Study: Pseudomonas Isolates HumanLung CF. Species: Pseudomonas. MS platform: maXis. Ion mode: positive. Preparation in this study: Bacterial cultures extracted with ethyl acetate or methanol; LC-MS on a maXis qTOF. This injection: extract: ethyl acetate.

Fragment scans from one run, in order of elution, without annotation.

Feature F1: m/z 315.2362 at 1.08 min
ion at 208.9490, 36
ion at 248.8690, 27
ion at 254.9192, 27
ion at 258.9055, 27
ion at 277.2068, 35
ion at 277.9062, 26
ion at 292.7768, 33
ion at 294.8947, 33
ion at 310.9437, 26
ion at 313.2154, 100

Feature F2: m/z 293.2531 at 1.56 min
ion at 71.9863, 9
ion at 140.1029, 9
ion at 142.1206, 27
ion at 143.1266, 9
ion at 158.1148, 8
ion at 160.1314, 100
ion at 244.9517, 8
ion at 254.9033, 10
ion at 271.9482, 9
ion at 273.2188, 26

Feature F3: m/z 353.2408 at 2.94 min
ion at 73.0724, 29
ion at 158.9892, 32
ion at 160.1403, 29
ion at 175.8883, 26
ion at 191.0363, 27
ion at 292.0148, 27
ion at 295.1853, 26
ion at 330.7565, 29
ion at 331.9372, 32
ion at 351.2164, 100

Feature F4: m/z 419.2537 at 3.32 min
ion at 151.0846, 71
ion at 158.0573, 63
ion at 220.0946, 63
ion at 256.0864, 78
ion at 260.9488, 59
ion at 267.8722, 65
ion at 299.0675, 61
ion at 310.2704, 100
ion at 321.1158, 63
ion at 388.8083, 60

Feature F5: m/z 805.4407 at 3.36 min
ion at 343.2107, 8
ion at 346.2398, 9
ion at 397.9438, 7
ion at 409.1603, 100
ion at 410.1614, 26
ion at 437.2065, 13
ion at 602.0644, 7
ion at 642.0356, 8
ion at 736.2842, 7
ion at 759.9561, 7

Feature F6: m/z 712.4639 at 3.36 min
ion at 81.0303, 5
ion at 135.0024, 4
ion at 146.0695, 4
ion at 241.0285, 4
ion at 310.2566, 4
ion at 321.9222, 4
ion at 409.1606, 100
ion at 410.1686, 31
ion at 411.1711, 11
ion at 573.0338, 5

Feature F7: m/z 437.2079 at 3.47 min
ion at 128.1022, 83
ion at 207.1002, 63
ion at 337.3604, 58
ion at 344.1107, 58
ion at 349.0035, 63
ion at 380.9940, 55
ion at 391.2802, 57
ion at 393.2189, 58
ion at 429.5248, 64
ion at 435.2212, 100

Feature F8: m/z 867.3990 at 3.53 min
ion at 437.1930, 4
ion at 438.1943, 3
ion at 453.1675, 100
ion at 454.1689, 36
ion at 455.1707, 14
ion at 456.1844, 5
ion at 457.1720, 3
ion at 551.1894, 4
ion at 581.0918, 3
ion at 805.3882, 4

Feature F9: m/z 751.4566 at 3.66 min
ion at 134.9994, 8
ion at 229.1054, 8
ion at 337.2357, 100
ion at 338.2372, 37
ion at 437.1953, 62
ion at 438.1945, 39
ion at 438.2316, 8
ion at 439.2012, 9
ion at 470.7304, 8
ion at 733.1083, 9

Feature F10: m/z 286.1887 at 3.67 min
ion at 106.0865, 70
ion at 159.0672, 100
ion at 162.0585, 60
ion at 170.9861, 60
ion at 181.7979, 64
ion at 198.0900, 70
ion at 216.0959, 86
ion at 220.9294, 62
ion at 268.2580, 72
ion at 284.2018, 89

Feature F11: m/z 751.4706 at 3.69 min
ion at 200.8668, 7
ion at 226.9541, 7
ion at 280.0499, 9
ion at 337.2360, 100
ion at 337.3058, 7
ion at 338.2353, 26
ion at 437.1924, 75
ion at 438.1959, 31
ion at 556.2368, 8
ion at 690.8748, 9

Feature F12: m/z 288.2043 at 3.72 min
ion at 60.9414, 8
ion at 63.8981, 8
ion at 100.0726, 18
ion at 176.0601, 8
ion at 213.0994, 8
ion at 230.7977, 10
ion at 242.2471, 11
ion at 266.1297, 8
ion at 286.1769, 26
ion at 286.2737, 100

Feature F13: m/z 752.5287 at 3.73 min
ion at 169.8302, 5
ion at 258.8000, 4
ion at 307.0094, 4
ion at 331.8575, 5
ion at 337.2323, 67
ion at 338.2384, 16
ion at 436.7545, 5
ion at 437.1907, 100
ion at 438.1951, 32
ion at 510.8860, 5

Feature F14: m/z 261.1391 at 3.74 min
ion at 71.0877, 42
ion at 161.0506, 55
ion at 161.9760, 47
ion at 175.0633, 100
ion at 175.9754, 42
ion at 181.0474, 41
ion at 192.9381, 45
ion at 227.1429, 40
ion at 238.0754, 40
ion at 244.0838, 41

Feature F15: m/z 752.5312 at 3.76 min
ion at 236.7910, 4
ion at 337.2342, 39
ion at 338.2372, 13
ion at 338.2970, 5
ion at 339.3039, 4
ion at 362.9639, 4
ion at 437.1921, 100
ion at 438.1134, 4
ion at 438.1958, 42
ion at 439.1955, 4

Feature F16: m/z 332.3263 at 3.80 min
ion at 107.0888, 47
ion at 122.0786, 100
ion at 129.9848, 52
ion at 133.8765, 56
ion at 143.9944, 46
ion at 150.0957, 54
ion at 213.0383, 54
ion at 251.1340, 56
ion at 291.0736, 54
ion at 329.8885, 50

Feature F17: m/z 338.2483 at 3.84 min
ion at 119.0900, 95
ion at 198.8837, 89
ion at 253.2133, 100
ion at 253.9103, 76
ion at 257.0682, 75
ion at 260.8527, 73
ion at 274.9722, 76
ion at 286.0718, 95
ion at 316.8696, 73
ion at 323.2338, 73

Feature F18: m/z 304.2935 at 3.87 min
ion at 141.0917, 64
ion at 153.1138, 76
ion at 173.0526, 75
ion at 230.7614, 71
ion at 247.0738, 64
ion at 256.2602, 100
ion at 261.1707, 92
ion at 271.2171, 70
ion at 292.8994, 64
ion at 302.1757, 64

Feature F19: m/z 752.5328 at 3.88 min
ion at 136.8930, 4
ion at 238.1520, 5
ion at 246.1271, 4
ion at 303.1518, 5
ion at 337.2389, 13
ion at 338.2360, 4
ion at 338.3013, 11
ion at 437.1919, 100
ion at 438.1986, 38
ion at 677.8670, 4

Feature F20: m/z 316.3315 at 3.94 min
ion at 80.9139, 16
ion at 106.0836, 28
ion at 159.0674, 18
ion at 160.0723, 18
ion at 189.1212, 19
ion at 213.2069, 18
ion at 221.9196, 17
ion at 228.9455, 19
ion at 314.2080, 43
ion at 314.3038, 100

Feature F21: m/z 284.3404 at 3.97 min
ion at 97.9865, 51
ion at 122.1028, 52
ion at 159.9792, 51
ion at 172.2059, 70
ion at 173.1573, 58
ion at 173.2097, 61
ion at 186.0528, 63
ion at 239.1848, 54
ion at 241.2199, 63
ion at 242.2494, 100

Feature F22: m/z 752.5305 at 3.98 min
ion at 195.8480, 4
ion at 222.0174, 4
ion at 224.8934, 4
ion at 303.1187, 9
ion at 338.2993, 12
ion at 437.1921, 100
ion at 438.1944, 32
ion at 439.1951, 11
ion at 556.3676, 4
ion at 560.8631, 4

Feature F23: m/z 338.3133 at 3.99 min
ion at 112.9527, 66
ion at 135.0048, 58
ion at 194.9332, 48
ion at 227.8242, 53
ion at 246.0836, 53
ion at 270.9815, 53
ion at 280.8729, 57
ion at 286.2065, 75
ion at 291.0807, 54
ion at 295.1800, 100

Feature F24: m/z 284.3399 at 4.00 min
ion at 114.1336, 50
ion at 137.9824, 51
ion at 165.0929, 50
ion at 175.0609, 82
ion at 186.0544, 85
ion at 188.0721, 60
ion at 197.9140, 50
ion at 242.2441, 100
ion at 253.1785, 53
ion at 261.1352, 51

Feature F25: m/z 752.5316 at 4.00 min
ion at 167.9814, 3
ion at 303.1174, 3
ion at 338.3051, 18
ion at 339.3086, 8
ion at 352.7230, 4
ion at 392.1782, 3
ion at 437.1930, 100
ion at 437.9757, 3
ion at 438.1975, 25
ion at 439.1992, 11

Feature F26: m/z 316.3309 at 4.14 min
ion at 106.0860, 15
ion at 146.9390, 9
ion at 257.2565, 8
ion at 260.9234, 9
ion at 280.9063, 10
ion at 287.1700, 8
ion at 298.2048, 9
ion at 314.0109, 10
ion at 314.2122, 34
ion at 314.3057, 100

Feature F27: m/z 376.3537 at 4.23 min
ion at 132.1013, 32
ion at 166.1068, 24
ion at 187.9902, 24
ion at 228.1155, 23
ion at 284.2937, 100
ion at 285.2937, 38
ion at 328.3193, 45
ion at 329.3181, 33
ion at 353.1677, 24
ion at 360.9500, 23

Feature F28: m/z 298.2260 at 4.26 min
ion at 104.8543, 27
ion at 121.9030, 27
ion at 158.0599, 37
ion at 159.0673, 65
ion at 172.0748, 40
ion at 239.2311, 27
ion at 253.2575, 26
ion at 257.2509, 49
ion at 296.1125, 28
ion at 296.1977, 100

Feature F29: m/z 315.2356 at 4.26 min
ion at 100.0734, 33
ion at 106.0845, 35
ion at 135.9774, 38
ion at 162.0596, 34
ion at 184.0771, 47
ion at 204.9393, 39
ion at 258.9537, 35
ion at 296.1536, 37
ion at 296.2940, 100
ion at 296.3236, 38

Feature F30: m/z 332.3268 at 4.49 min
ion at 88.0740, 6
ion at 116.0686, 11
ion at 273.1795, 7
ion at 284.2916, 30
ion at 285.3000, 8
ion at 289.1635, 8
ion at 303.9424, 6
ion at 315.3096, 8
ion at 330.2070, 7
ion at 330.2990, 100

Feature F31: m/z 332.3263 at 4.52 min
ion at 116.0676, 9
ion at 122.0767, 8
ion at 147.1176, 9
ion at 173.0163, 8
ion at 273.1733, 10
ion at 281.2501, 8
ion at 284.2947, 35
ion at 289.1555, 9
ion at 330.1675, 9
ion at 330.3002, 100

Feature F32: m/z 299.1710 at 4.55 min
ion at 121.1004, 63
ion at 140.9265, 65
ion at 155.1123, 86
ion at 173.0791, 92
ion at 179.1412, 81
ion at 233.9189, 61
ion at 250.9643, 68
ion at 257.2429, 100
ion at 268.2897, 86
ion at 288.9295, 78

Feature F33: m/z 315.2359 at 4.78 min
ion at 92.9692, 33
ion at 170.0971, 32
ion at 172.1327, 33
ion at 175.0608, 30
ion at 186.9197, 30
ion at 202.9985, 31
ion at 227.8602, 31
ion at 313.2147, 100
ion at 313.2430, 63
ion at 313.3608, 61

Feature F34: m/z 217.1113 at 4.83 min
ion at 95.8828, 50
ion at 100.9912, 56
ion at 114.9706, 52
ion at 121.0610, 50
ion at 139.9857, 51
ion at 143.0793, 50
ion at 150.0278, 56
ion at 193.0103, 54
ion at 215.0933, 100
ion at 215.1211, 90

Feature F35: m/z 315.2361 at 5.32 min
ion at 131.0737, 66
ion at 166.1222, 70
ion at 189.0174, 72
ion at 208.9406, 94
ion at 244.9644, 77
ion at 254.9099, 100
ion at 256.0771, 100
ion at 264.9886, 67
ion at 273.1770, 66
ion at 313.7112, 64

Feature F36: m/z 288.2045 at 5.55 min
ion at 100.0755, 31
ion at 134.1163, 28
ion at 147.0669, 30
ion at 175.0631, 52
ion at 180.1332, 32
ion at 186.0574, 47
ion at 189.0750, 28
ion at 253.1248, 32
ion at 273.2188, 48
ion at 286.1776, 100

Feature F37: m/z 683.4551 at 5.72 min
ion at 327.9300, 71
ion at 414.8578, 100
ion at 459.8259, 78
ion at 479.3909, 78
ion at 537.9258, 71
ion at 571.7686, 76
ion at 577.1476, 73
ion at 597.9765, 73
ion at 628.3770, 75
ion at 639.4833, 83

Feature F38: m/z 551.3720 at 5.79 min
ion at 48.9234, 84
ion at 107.0459, 84
ion at 287.1536, 81
ion at 394.8826, 91
ion at 457.9381, 100
ion at 469.8682, 84
ion at 527.4884, 88
ion at 537.4971, 82
ion at 548.0563, 88
ion at 549.2565, 84

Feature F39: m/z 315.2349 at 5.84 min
ion at 128.0077, 88
ion at 188.0749, 100
ion at 189.0722, 79
ion at 271.8764, 84
ion at 274.1810, 79
ion at 276.8892, 93
ion at 285.1606, 98
ion at 293.8505, 96
ion at 313.1612, 86
ion at 313.2085, 80

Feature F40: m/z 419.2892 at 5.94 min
ion at 144.0569, 90
ion at 228.1821, 70
ion at 282.9144, 100
ion at 307.8578, 71
ion at 321.2200, 67
ion at 337.1419, 71
ion at 350.0457, 75
ion at 366.9326, 70
ion at 397.1909, 68
ion at 417.7606, 78

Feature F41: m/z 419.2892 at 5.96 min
ion at 166.0865, 67
ion at 242.1671, 60
ion at 261.0813, 55
ion at 295.9248, 55
ion at 378.7379, 61
ion at 382.8611, 55
ion at 386.6976, 55
ion at 395.9783, 61
ion at 417.2462, 62
ion at 417.3011, 100

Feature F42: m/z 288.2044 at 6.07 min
ion at 140.1031, 32
ion at 156.9316, 26
ion at 175.0553, 22
ion at 176.0761, 21
ion at 186.0567, 23
ion at 188.0726, 22
ion at 263.2655, 21
ion at 279.1454, 25
ion at 286.1771, 100
ion at 286.2733, 28

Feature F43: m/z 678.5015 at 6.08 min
ion at 246.9899, 74
ion at 291.2304, 76
ion at 358.9573, 85
ion at 379.3187, 74
ion at 480.7291, 71
ion at 536.4758, 71
ion at 579.8322, 87
ion at 611.2833, 73
ion at 661.4448, 100
ion at 676.5118, 71

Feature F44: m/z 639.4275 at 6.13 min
ion at 241.0691, 89
ion at 267.0040, 80
ion at 344.1371, 87
ion at 395.3213, 100
ion at 459.0923, 80
ion at 474.8104, 85
ion at 514.5721, 84
ion at 544.8096, 89
ion at 553.3008, 87
ion at 555.7824, 89

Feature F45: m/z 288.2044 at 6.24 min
ion at 80.0093, 29
ion at 106.0888, 23
ion at 111.1208, 23
ion at 140.1084, 29
ion at 147.8959, 21
ion at 186.0209, 28
ion at 220.9309, 25
ion at 243.9385, 24
ion at 273.2185, 24
ion at 286.1809, 100

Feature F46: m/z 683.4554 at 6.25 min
ion at 133.0816, 73
ion at 199.0918, 64
ion at 397.3338, 79
ion at 400.2979, 76
ion at 410.9083, 69
ion at 505.4781, 75
ion at 580.4174, 82
ion at 597.3397, 70
ion at 660.8208, 73
ion at 680.2228, 100

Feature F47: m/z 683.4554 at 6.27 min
ion at 158.9619, 76
ion at 314.9567, 73
ion at 359.1986, 74
ion at 498.1503, 90
ion at 524.1937, 74
ion at 585.3932, 82
ion at 608.8555, 73
ion at 612.7795, 73
ion at 657.5406, 71
ion at 679.4912, 100

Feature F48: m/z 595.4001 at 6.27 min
ion at 200.1035, 38
ion at 214.1205, 34
ion at 230.1095, 37
ion at 243.1308, 37
ion at 292.1921, 37
ion at 307.1876, 35
ion at 337.2513, 44
ion at 470.4415, 34
ion at 509.2780, 100
ion at 576.4116, 34

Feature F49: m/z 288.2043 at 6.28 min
ion at 107.0890, 17
ion at 144.0926, 16
ion at 174.9847, 17
ion at 186.0776, 16
ion at 220.9370, 21
ion at 268.9059, 16
ion at 271.1095, 16
ion at 283.7179, 17
ion at 286.1797, 100
ion at 286.2730, 38

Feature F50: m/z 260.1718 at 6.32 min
ion at 92.8657, 35
ion at 142.0650, 39
ion at 147.0645, 53
ion at 175.0607, 100
ion at 176.0737, 32
ion at 186.0559, 34
ion at 227.1283, 32
ion at 236.9535, 38
ion at 256.8708, 35
ion at 258.0872, 33

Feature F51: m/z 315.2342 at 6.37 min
ion at 134.0680, 53
ion at 144.0739, 54
ion at 175.0624, 81
ion at 177.0172, 50
ion at 195.9292, 50
ion at 198.9148, 54
ion at 232.9249, 85
ion at 276.9093, 50
ion at 313.2090, 100
ion at 313.3503, 64

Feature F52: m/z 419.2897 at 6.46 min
ion at 155.0710, 90
ion at 188.9003, 92
ion at 201.0930, 92
ion at 210.9707, 82
ion at 226.8049, 100
ion at 235.9290, 84
ion at 286.2738, 92
ion at 371.9234, 89
ion at 380.0249, 79
ion at 417.1471, 92

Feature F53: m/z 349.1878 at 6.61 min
ion at 175.2085, 83
ion at 233.0647, 97
ion at 288.2907, 73
ion at 288.7335, 97
ion at 288.9312, 86
ion at 289.1799, 83
ion at 289.2408, 73
ion at 309.2046, 100
ion at 310.2185, 75
ion at 330.0592, 73

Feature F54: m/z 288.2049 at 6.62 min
ion at 146.0601, 14
ion at 147.0646, 14
ion at 158.9670, 15
ion at 175.0617, 18
ion at 177.0728, 14
ion at 186.0607, 14
ion at 238.9392, 15
ion at 273.2120, 22
ion at 286.1798, 100
ion at 286.3206, 13

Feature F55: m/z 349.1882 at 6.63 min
ion at 160.1330, 60
ion at 207.0641, 69
ion at 245.1235, 63
ion at 257.7995, 65
ion at 287.1803, 68
ion at 306.1389, 75
ion at 308.2626, 82
ion at 309.1996, 100
ion at 310.1867, 71
ion at 347.2147, 71

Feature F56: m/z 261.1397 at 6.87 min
ion at 61.0565, 61
ion at 174.9926, 57
ion at 175.0654, 100
ion at 179.8503, 68
ion at 192.8832, 60
ion at 221.1530, 64
ion at 241.0907, 68
ion at 241.1989, 56
ion at 241.9472, 55
ion at 259.1226, 62

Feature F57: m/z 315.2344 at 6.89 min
ion at 144.9848, 38
ion at 175.0651, 37
ion at 235.9957, 40
ion at 255.0213, 40
ion at 272.2572, 38
ion at 279.2349, 39
ion at 313.1661, 42
ion at 313.2170, 82
ion at 313.2358, 100
ion at 313.3546, 43

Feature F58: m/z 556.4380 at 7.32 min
ion at 169.0825, 85
ion at 245.0456, 64
ion at 256.2430, 64
ion at 279.1585, 60
ion at 297.1633, 90
ion at 298.1673, 59
ion at 304.2812, 100
ion at 351.7338, 59
ion at 479.0946, 58
ion at 528.8550, 62

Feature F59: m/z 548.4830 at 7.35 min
ion at 161.0483, 19
ion at 219.1746, 100
ion at 220.1798, 30
ion at 269.8988, 17
ion at 270.2794, 86
ion at 279.1287, 19
ion at 283.1821, 19
ion at 363.9239, 21
ion at 401.8436, 19
ion at 546.4137, 20

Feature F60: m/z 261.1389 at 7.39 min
ion at 130.0145, 35
ion at 163.0593, 38
ion at 174.1041, 27
ion at 175.0619, 100
ion at 176.0707, 28
ion at 177.9873, 32
ion at 180.9486, 30
ion at 188.0696, 28
ion at 199.9460, 29
ion at 237.1465, 35

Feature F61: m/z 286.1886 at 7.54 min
ion at 80.9678, 55
ion at 153.1363, 49
ion at 175.0625, 100
ion at 186.0575, 48
ion at 188.0694, 69
ion at 201.0108, 46
ion at 202.0842, 68
ion at 219.9061, 56
ion at 227.0862, 49
ion at 270.9130, 53

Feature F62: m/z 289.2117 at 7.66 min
ion at 45.0028, 36
ion at 144.1022, 33
ion at 147.0719, 32
ion at 160.1287, 28
ion at 175.0624, 100
ion at 188.0667, 36
ion at 196.7855, 29
ion at 276.8929, 30
ion at 286.1766, 28
ion at 287.1817, 39

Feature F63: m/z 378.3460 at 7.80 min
ion at 185.1505, 31
ion at 205.9319, 33
ion at 293.1729, 33
ion at 299.1093, 40
ion at 310.2745, 52
ion at 311.1840, 100
ion at 330.9814, 32
ion at 361.9149, 32
ion at 363.2523, 32
ion at 376.3109, 55

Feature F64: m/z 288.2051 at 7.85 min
ion at 140.1092, 13
ion at 144.0997, 20
ion at 170.0664, 12
ion at 175.0603, 38
ion at 176.0687, 30
ion at 186.0542, 30
ion at 191.1765, 12
ion at 202.0905, 12
ion at 271.9458, 12
ion at 286.1808, 100

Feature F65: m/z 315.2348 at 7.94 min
ion at 155.0823, 30
ion at 175.0665, 25
ion at 176.0730, 26
ion at 206.1686, 27
ion at 267.0977, 27
ion at 279.2013, 35
ion at 291.8958, 30
ion at 299.2018, 31
ion at 313.2070, 100
ion at 313.3556, 46

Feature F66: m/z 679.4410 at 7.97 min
ion at 168.8516, 58
ion at 270.9749, 48
ion at 281.2674, 58
ion at 291.2369, 52
ion at 326.2779, 50
ion at 456.2144, 52
ion at 535.4716, 63
ion at 536.4730, 64
ion at 567.9965, 51
ion at 677.4764, 100

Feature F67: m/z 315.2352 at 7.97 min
ion at 46.9507, 75
ion at 89.9647, 78
ion at 141.9984, 100
ion at 155.0601, 72
ion at 159.1173, 74
ion at 174.0593, 77
ion at 175.0293, 82
ion at 175.0687, 60
ion at 313.2039, 69
ion at 313.3237, 60

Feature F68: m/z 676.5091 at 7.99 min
ion at 205.1249, 51
ion at 219.1664, 37
ion at 227.9568, 42
ion at 267.1205, 43
ion at 301.1744, 40
ion at 323.1796, 67
ion at 535.4735, 100
ion at 545.3071, 41
ion at 575.5002, 40
ion at 599.7443, 40

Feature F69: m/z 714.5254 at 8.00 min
ion at 46.0378, 9
ion at 109.1018, 18
ion at 191.1826, 11
ion at 355.2542, 10
ion at 498.1642, 11
ion at 573.4687, 9
ion at 577.5154, 100
ion at 578.5211, 19
ion at 633.6807, 10
ion at 712.4893, 10

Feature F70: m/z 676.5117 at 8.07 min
ion at 150.9846, 42
ion at 268.1268, 36
ion at 270.9806, 33
ion at 324.1363, 33
ion at 412.0340, 31
ion at 461.8247, 30
ion at 489.3263, 35
ion at 517.9763, 34
ion at 535.4686, 100
ion at 674.4591, 42

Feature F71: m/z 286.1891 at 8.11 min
ion at 84.9305, 44
ion at 153.0697, 37
ion at 175.0633, 100
ion at 175.9887, 45
ion at 179.0159, 37
ion at 183.0689, 39
ion at 186.0525, 66
ion at 215.0480, 38
ion at 216.9331, 38
ion at 273.2174, 41

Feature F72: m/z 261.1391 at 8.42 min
ion at 59.9731, 31
ion at 108.1085, 33
ion at 130.0803, 32
ion at 175.0624, 54
ion at 190.0832, 31
ion at 217.1327, 38
ion at 229.0815, 36
ion at 249.1082, 42
ion at 249.9756, 32
ion at 259.0798, 100

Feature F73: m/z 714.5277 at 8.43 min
ion at 95.0857, 12
ion at 149.1323, 20
ion at 164.0121, 11
ion at 433.2265, 13
ion at 551.5029, 12
ion at 575.5051, 16
ion at 577.5203, 100
ion at 578.5233, 28
ion at 655.3334, 16
ion at 711.4415, 11

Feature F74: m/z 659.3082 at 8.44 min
ion at 175.1454, 41
ion at 226.9500, 45
ion at 316.0066, 43
ion at 449.3146, 45
ion at 469.1913, 42
ion at 522.4647, 57
ion at 549.5151, 46
ion at 553.2579, 100
ion at 554.2576, 57
ion at 657.3466, 41

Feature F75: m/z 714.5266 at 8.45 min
ion at 123.1100, 6
ion at 168.9708, 6
ion at 177.1603, 7
ion at 255.9088, 7
ion at 282.2783, 14
ion at 551.5005, 12
ion at 576.3548, 6
ion at 577.5176, 100
ion at 578.5317, 28
ion at 712.4202, 9

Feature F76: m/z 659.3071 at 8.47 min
ion at 259.1721, 67
ion at 331.2313, 57
ion at 521.1008, 55
ion at 525.9719, 55
ion at 553.2542, 100
ion at 554.2604, 90
ion at 555.2693, 80
ion at 581.8077, 56
ion at 599.8364, 57
ion at 657.3732, 85

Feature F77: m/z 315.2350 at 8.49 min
ion at 124.0101, 38
ion at 147.0621, 42
ion at 188.0669, 61
ion at 188.0942, 42
ion at 210.1101, 42
ion at 250.9108, 43
ion at 266.1626, 44
ion at 300.9843, 41
ion at 313.1617, 43
ion at 313.2112, 100

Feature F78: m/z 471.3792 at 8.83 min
ion at 177.1148, 49
ion at 200.9487, 46
ion at 270.9752, 100
ion at 332.9462, 50
ion at 354.8639, 45
ion at 390.0458, 53
ion at 401.3052, 50
ion at 430.1977, 48
ion at 469.3218, 60
ion at 469.4024, 50

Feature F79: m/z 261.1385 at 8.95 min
ion at 128.9775, 35
ion at 136.9630, 37
ion at 147.0660, 35
ion at 175.0627, 100
ion at 176.0643, 37
ion at 188.0694, 38
ion at 189.0804, 38
ion at 204.9935, 44
ion at 259.1037, 44
ion at 259.1396, 38

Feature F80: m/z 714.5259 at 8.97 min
ion at 120.9626, 10
ion at 164.0076, 17
ion at 239.2357, 10
ion at 282.2727, 7
ion at 339.3003, 9
ion at 551.4922, 13
ion at 577.5190, 100
ion at 578.5204, 41
ion at 711.4205, 9
ion at 712.4476, 7

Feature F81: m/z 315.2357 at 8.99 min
ion at 136.9932, 35
ion at 153.0770, 44
ion at 175.0676, 76
ion at 176.0626, 37
ion at 271.2533, 38
ion at 273.2131, 39
ion at 296.1194, 42
ion at 311.2001, 37
ion at 313.2069, 100
ion at 313.2525, 55

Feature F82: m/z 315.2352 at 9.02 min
ion at 87.0096, 22
ion at 158.0551, 21
ion at 188.0695, 40
ion at 200.0706, 28
ion at 203.9012, 22
ion at 272.2638, 36
ion at 309.2170, 24
ion at 313.2120, 100
ion at 313.2770, 23
ion at 313.3568, 22

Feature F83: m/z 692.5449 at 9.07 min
ion at 123.1180, 4
ion at 281.9250, 5
ion at 283.2815, 5
ion at 313.2726, 10
ion at 388.8961, 4
ion at 423.9529, 4
ion at 549.5001, 8
ion at 551.5019, 100
ion at 552.5060, 36
ion at 553.5089, 8

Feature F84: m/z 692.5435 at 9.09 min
ion at 111.1186, 8
ion at 162.0498, 8
ion at 173.0321, 9
ion at 240.2358, 7
ion at 282.2797, 22
ion at 288.9364, 8
ion at 313.2829, 19
ion at 551.4999, 100
ion at 552.5066, 51
ion at 690.5306, 7

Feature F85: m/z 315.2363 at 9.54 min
ion at 92.0851, 53
ion at 175.0636, 100
ion at 176.0733, 61
ion at 188.0778, 62
ion at 213.0243, 55
ion at 245.1024, 60
ion at 264.2250, 71
ion at 280.8998, 58
ion at 313.1562, 86
ion at 313.2210, 71

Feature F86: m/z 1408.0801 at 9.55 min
ion at 549.4863, 100
ion at 550.4889, 25
ion at 551.5031, 17
ion at 552.5082, 14
ion at 575.5067, 52
ion at 576.5054, 24
ion at 690.5057, 24
ion at 716.5225, 13
ion at 717.5332, 15
ion at 734.4645, 14

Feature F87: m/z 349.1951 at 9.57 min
ion at 119.0858, 68
ion at 157.1261, 100
ion at 218.1756, 68
ion at 278.0960, 61
ion at 287.7540, 73
ion at 303.3501, 77
ion at 320.1618, 82
ion at 320.2900, 95
ion at 347.1378, 92
ion at 347.2188, 66

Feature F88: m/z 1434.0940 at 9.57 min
ion at 571.8640, 11
ion at 575.5038, 100
ion at 576.5020, 32
ion at 577.5129, 41
ion at 712.4903, 29
ion at 716.5171, 22
ion at 717.5095, 20
ion at 734.4567, 11
ion at 739.5092, 14
ion at 1432.0143, 11

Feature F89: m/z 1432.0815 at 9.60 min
ion at 449.9684, 11
ion at 575.5023, 100
ion at 576.5081, 60
ion at 577.5215, 37
ion at 712.4850, 11
ion at 716.5256, 14
ion at 719.5421, 11
ion at 734.4806, 11
ion at 739.5019, 17
ion at 760.4907, 12

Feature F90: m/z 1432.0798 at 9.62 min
ion at 164.0108, 12
ion at 280.2664, 9
ion at 575.5055, 100
ion at 576.5057, 27
ion at 577.5117, 28
ion at 578.5193, 14
ion at 712.4797, 11
ion at 715.4965, 15
ion at 716.5219, 16
ion at 1428.0188, 14

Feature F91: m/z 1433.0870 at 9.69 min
ion at 280.2635, 8
ion at 575.5012, 100
ion at 576.5057, 37
ion at 577.5173, 11
ion at 578.5222, 14
ion at 712.4851, 7
ion at 716.5213, 11
ion at 738.5034, 7
ion at 740.5191, 7
ion at 760.4897, 7

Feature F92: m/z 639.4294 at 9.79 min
ion at 174.0805, 53
ion at 244.1278, 55
ion at 283.2661, 94
ion at 301.0741, 61
ion at 301.1420, 100
ion at 301.2018, 56
ion at 311.3059, 50
ion at 441.1782, 55
ion at 553.2899, 75
ion at 636.4078, 49

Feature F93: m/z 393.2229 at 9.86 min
ion at 149.0230, 67
ion at 174.9347, 67
ion at 193.9928, 59
ion at 214.9277, 61
ion at 248.2516, 65
ion at 305.0399, 57
ion at 346.1035, 59
ion at 351.8048, 62
ion at 391.1996, 100
ion at 391.2887, 54

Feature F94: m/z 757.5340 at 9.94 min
ion at 146.9802, 19
ion at 184.0737, 100
ion at 195.0013, 61
ion at 238.0330, 20
ion at 305.8747, 24
ion at 397.2307, 28
ion at 413.2001, 32
ion at 498.8882, 20
ion at 589.5234, 21
ion at 755.4688, 32

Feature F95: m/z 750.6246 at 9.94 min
ion at 140.1366, 8
ion at 275.1311, 8
ion at 301.1431, 9
ion at 314.2442, 7
ion at 386.3848, 7
ion at 413.2650, 100
ion at 414.2687, 24
ion at 415.2750, 9
ion at 576.5029, 10
ion at 578.5320, 8

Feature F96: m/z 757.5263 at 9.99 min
ion at 71.8852, 24
ion at 158.9644, 45
ion at 184.0724, 100
ion at 195.1501, 25
ion at 351.0215, 23
ion at 369.2150, 26
ion at 414.2638, 24
ion at 589.5181, 33
ion at 754.5391, 42
ion at 755.4650, 26

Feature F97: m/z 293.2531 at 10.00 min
ion at 100.0297, 6
ion at 100.0755, 7
ion at 140.1050, 12
ion at 142.1250, 12
ion at 151.0335, 6
ion at 158.9626, 12
ion at 160.1326, 100
ion at 161.1363, 7
ion at 273.2152, 20
ion at 291.1371, 17

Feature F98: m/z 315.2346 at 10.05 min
ion at 99.0037, 32
ion at 136.0636, 36
ion at 175.0559, 46
ion at 186.0452, 36
ion at 202.0786, 41
ion at 217.8928, 32
ion at 257.1867, 41
ion at 287.8991, 35
ion at 312.3283, 38
ion at 313.2045, 100

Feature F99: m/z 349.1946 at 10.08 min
ion at 137.0122, 59
ion at 161.0611, 62
ion at 173.0742, 61
ion at 249.1022, 55
ion at 274.0169, 56
ion at 301.1089, 70
ion at 307.2962, 52
ion at 311.2044, 100
ion at 347.1625, 58

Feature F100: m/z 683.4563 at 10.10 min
ion at 158.9621, 80
ion at 270.7987, 73
ion at 349.2646, 71
ion at 414.2910, 83
ion at 481.3056, 79
ion at 523.4657, 80
ion at 546.4739, 83
ion at 583.3210, 74
ion at 613.3326, 100
ion at 680.6486, 79
